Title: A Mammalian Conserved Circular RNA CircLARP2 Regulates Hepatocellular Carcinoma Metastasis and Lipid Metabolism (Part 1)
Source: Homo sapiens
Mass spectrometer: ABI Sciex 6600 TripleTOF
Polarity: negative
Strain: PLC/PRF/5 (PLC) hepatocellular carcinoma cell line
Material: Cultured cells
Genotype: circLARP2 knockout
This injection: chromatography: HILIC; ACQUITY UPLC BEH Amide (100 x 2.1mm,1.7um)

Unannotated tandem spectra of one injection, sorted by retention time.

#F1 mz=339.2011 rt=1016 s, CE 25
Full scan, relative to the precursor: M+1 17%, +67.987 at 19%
minor [below 10%] | 155.8820, 188.8618, 301.9024
major [above 10% of base peak] | 339.2009

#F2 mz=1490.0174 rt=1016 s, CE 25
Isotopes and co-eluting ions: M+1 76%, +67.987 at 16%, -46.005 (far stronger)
major [above 10% of base peak] | 100.9405, 110.9961, 124.0291, 147.0806, 152.9951, 211.7699, 216.2576, 267.2336, 279.2349, 281.2491, 295.2659, 415.2252, 480.1563, 855.4477, 857.4581, 999.2835, 1490.0070

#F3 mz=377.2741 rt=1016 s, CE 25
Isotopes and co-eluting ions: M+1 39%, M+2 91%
major [above 10% of base peak] | 214.0293, 225.0701, 270.6049, 308.9566

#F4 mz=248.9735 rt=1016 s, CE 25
major [above 10% of base peak] | 112.9849, 248.9739

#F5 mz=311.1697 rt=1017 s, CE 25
minor [below 10%] | 146.9608, 242.9436
major [above 10% of base peak] | 174.9559, 311.1694

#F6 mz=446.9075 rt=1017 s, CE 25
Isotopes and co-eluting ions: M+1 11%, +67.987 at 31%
minor [below 10%] | 325.7702
major [above 10% of base peak] | 174.9557, 242.9438

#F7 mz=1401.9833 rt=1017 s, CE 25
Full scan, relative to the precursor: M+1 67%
minor [below 10%] | 96.9691, 227.2018, 253.2473, 270.7214, 279.2332, 281.2823, 282.2519, 390.2158, 418.2435, 645.4567, 672.4657, 699.5045, 704.9958
major [above 10% of base peak] | 78.9582, 152.9955, 253.2182, 254.2214, 255.2337, 281.2492, 389.2107, 391.2256, 407.2220, 409.2365, 417.2424, 671.4711, 673.4824, 1401.9792

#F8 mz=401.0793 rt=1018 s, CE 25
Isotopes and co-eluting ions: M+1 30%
major [above 10% of base peak] | 112.9849, 298.1102, 313.0981, 331.1096, 357.0904

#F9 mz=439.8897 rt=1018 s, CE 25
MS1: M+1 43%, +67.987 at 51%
major [above 10% of base peak] | 194.5603, 215.3436, 219.2357, 235.9268, 372.1002

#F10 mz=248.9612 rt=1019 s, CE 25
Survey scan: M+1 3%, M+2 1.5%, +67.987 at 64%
major [above 10% of base peak] | 112.9849

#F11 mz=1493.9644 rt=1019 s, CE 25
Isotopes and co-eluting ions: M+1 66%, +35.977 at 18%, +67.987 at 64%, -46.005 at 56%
major [above 10% of base peak] | 78.9582, 89.0063, 152.9957, 255.2332, 264.9976, 281.2494, 391.2246, 445.2146, 831.4702, 921.1789, 1122.4302, 1167.8147, 1235.1152, 1425.9904

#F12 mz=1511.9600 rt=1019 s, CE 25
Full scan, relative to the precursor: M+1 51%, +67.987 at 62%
major [above 10% of base peak] | 75.9772, 86.0593, 118.9505, 177.1824, 281.2503, 301.9051, 933.4218, 1043.7617

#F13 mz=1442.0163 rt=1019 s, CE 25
minor [below 10%] | 255.2341, 269.2502, 279.2346, 295.2669, 435.2524
major [above 10% of base peak] | 78.9582, 152.9955, 253.2184, 267.2337, 281.2495, 403.2266, 417.2427, 685.4846, 699.5006, 1442.0211

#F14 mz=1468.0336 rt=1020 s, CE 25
minor [below 10%] | 178.1251, 253.2174, 255.2333, 267.2349, 403.2213, 421.1285, 431.2607, 435.2542, 699.5027, 711.5066, 713.5128, 1372.2164
major [above 10% of base peak] | 78.9580, 152.9954, 279.2339, 281.2494, 295.2663, 415.2296, 417.2431, 697.4852

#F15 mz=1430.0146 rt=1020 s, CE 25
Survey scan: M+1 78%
minor [below 10%] | 253.2176, 282.2534, 283.2649, 409.2370, 435.2530
major [above 10% of base peak] | 78.9581, 152.9954, 255.2336, 281.2495, 391.2270, 417.2426, 673.4841, 699.4999, 1430.0161

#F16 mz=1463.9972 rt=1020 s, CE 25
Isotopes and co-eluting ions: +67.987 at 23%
minor [below 10%] | 220.2737, 403.2256, 832.5481, 857.4728
major [above 10% of base peak] | 152.9955, 253.2169, 267.2348, 281.2499, 417.2438, 843.4484, 1463.9961

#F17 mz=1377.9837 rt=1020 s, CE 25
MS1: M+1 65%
minor [below 10%] | 95.8807, 417.2447, 419.9708, 593.7061, 1189.0170
major [above 10% of base peak] | 78.9581, 152.9949, 215.0664, 255.2333, 281.2507, 391.2255, 409.2375, 647.4693, 673.4846, 853.5685, 1378.0017

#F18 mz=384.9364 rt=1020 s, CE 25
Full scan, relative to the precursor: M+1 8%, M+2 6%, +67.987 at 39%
minor [below 10%] | 98.9107
major [above 10% of base peak] | 112.9850, 180.9728

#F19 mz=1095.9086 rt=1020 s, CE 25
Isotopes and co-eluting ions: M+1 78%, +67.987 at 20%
minor [below 10%] | 220.1241, 489.0416, 704.3549
major [above 10% of base peak] | 78.9583, 168.0428, 216.1871, 255.2348, 281.2457, 283.2638, 350.7353, 751.6213, 753.6254, 779.6464, 1035.8848, 1081.1992

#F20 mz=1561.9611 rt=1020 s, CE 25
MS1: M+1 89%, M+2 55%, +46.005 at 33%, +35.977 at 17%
major [above 10% of base peak] | 78.8554, 152.9949, 166.5240, 191.2930, 255.2354, 281.2494, 301.8998, 488.8711, 525.7479, 831.4573, 1425.9474

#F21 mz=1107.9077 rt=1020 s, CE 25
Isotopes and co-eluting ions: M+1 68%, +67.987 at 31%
major [above 10% of base peak] | 83.9330, 168.0442, 194.1096, 200.2058, 281.2518, 449.2971, 765.6182, 1047.8944

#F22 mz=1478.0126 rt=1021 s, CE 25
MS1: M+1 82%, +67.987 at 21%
minor [below 10%] | 78.9581
major [above 10% of base peak] | 152.9955, 281.2494, 417.2427, 857.4746, 1478.0134

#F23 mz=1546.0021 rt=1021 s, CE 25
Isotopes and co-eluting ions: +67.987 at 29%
minor [below 10%] | 78.9583, 88.5724, 103.4068, 106.3722, 217.2872, 254.9429, 327.7577, 362.0422, 419.4659, 991.4996, 1048.4645, 1259.4507
major [above 10% of base peak] | 152.9958, 281.2498, 417.2432, 857.4738, 1477.9900

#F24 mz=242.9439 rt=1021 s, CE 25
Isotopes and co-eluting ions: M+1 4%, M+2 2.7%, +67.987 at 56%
major [above 10% of base peak] | 146.9607, 174.9558

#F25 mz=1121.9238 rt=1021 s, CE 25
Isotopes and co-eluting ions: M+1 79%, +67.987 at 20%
minor [below 10%] | 337.0631, 380.4174, 961.0820
major [above 10% of base peak] | 78.9580, 168.0429, 281.2492, 283.2654, 777.6289, 779.6437, 1061.9061

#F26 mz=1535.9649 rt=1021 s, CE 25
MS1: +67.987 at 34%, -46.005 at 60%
major [above 10% of base peak] | 95.7855, 97.4239, 97.9051, 98.0777, 140.1606, 148.8734, 175.5422, 281.2509, 301.8972, 857.4799, 1119.0647

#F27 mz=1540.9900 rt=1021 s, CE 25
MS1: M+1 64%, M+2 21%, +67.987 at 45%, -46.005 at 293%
major [above 10% of base peak] | 95.7611, 128.0521, 141.5602, 149.2375, 169.9452, 253.4562, 271.5664, 281.2508, 344.9465, 436.9948, 506.0255, 974.5293

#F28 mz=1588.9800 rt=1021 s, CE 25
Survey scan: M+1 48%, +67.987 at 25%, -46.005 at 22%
major [above 10% of base peak] | 78.4212, 124.6674, 217.6234, 252.6461, 255.2321, 272.9801, 281.2505, 322.6358, 533.8431, 1493.2616

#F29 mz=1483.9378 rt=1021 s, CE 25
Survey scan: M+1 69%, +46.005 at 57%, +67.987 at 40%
major [above 10% of base peak] | 78.9580, 134.1573, 152.9952, 234.9963, 255.2330, 279.2348, 281.2500, 282.2527, 300.8043, 301.2973, 309.2815, 319.0855, 385.3106, 417.2464, 419.0602, 477.8838, 572.1487, 1103.0852

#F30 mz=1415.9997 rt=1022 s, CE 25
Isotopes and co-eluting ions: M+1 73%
minor [below 10%] | 101.0188, 282.2532, 403.2221, 699.4981, 783.9775
major [above 10% of base peak] | 78.9582, 152.9953, 253.2173, 255.2338, 267.2336, 269.2499, 281.2495, 301.8974, 389.2120, 391.2264, 417.2430, 541.0520, 659.4694, 673.4836, 685.4797, 1258.0101, 1416.0062

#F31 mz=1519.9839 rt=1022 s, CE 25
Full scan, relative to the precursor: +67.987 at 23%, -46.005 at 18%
minor [below 10%] | 79.8968, 90.0635, 121.3911, 167.9223, 330.6211, 352.7256, 355.9834, 376.9366, 391.2287, 617.3027, 838.7447
major [above 10% of base peak] | 152.9950, 253.2196, 255.2338, 281.2499, 417.2437, 831.4572, 857.4761, 991.7344, 1451.9771

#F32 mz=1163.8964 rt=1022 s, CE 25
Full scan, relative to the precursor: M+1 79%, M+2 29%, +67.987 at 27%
minor [below 10%] | 110.3455, 111.6840, 132.2528, 347.5299, 347.9820
major [above 10% of base peak] | 112.9849

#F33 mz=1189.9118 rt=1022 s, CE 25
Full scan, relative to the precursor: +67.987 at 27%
minor [below 10%] | 116.9411, 183.1825, 554.6771
major [above 10% of base peak] | 112.9851

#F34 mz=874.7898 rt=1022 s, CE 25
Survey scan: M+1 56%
major [above 10% of base peak] | 84.1115, 95.9972, 120.8980, 281.2539, 283.2652, 395.8187, 473.8920, 539.4496, 773.9974

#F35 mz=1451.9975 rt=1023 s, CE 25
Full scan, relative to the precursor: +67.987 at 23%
minor [below 10%] | 78.9581, 279.2340, 283.2643, 391.2278
major [above 10% of base peak] | 152.9954, 253.2177, 255.2336, 281.2495, 417.2419, 831.4566, 857.4743, 1452.0006

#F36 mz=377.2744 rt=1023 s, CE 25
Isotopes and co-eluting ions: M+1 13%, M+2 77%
major [above 10% of base peak] | 82.0544, 113.2110, 190.1433, 353.2462

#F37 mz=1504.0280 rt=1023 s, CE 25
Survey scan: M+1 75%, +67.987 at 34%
major [above 10% of base peak] | 123.2753, 152.9960, 183.7333, 216.4575, 281.2494, 364.1334, 727.9836, 1079.1891

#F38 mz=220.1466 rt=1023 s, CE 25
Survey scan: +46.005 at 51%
minor [below 10%] | 133.1160, 159.8951, 177.0363
major [above 10% of base peak] | 220.1469

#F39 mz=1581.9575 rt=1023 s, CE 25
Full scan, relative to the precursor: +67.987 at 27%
major [above 10% of base peak] | 81.0183, 89.1477, 101.3999, 110.6166, 120.7141, 148.6692, 335.2249, 1180.8788

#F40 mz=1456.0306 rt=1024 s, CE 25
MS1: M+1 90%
minor [below 10%] | 1456.0322
major [above 10% of base peak] | 78.9581, 152.9954, 281.2494, 417.2426, 435.2534, 699.4998
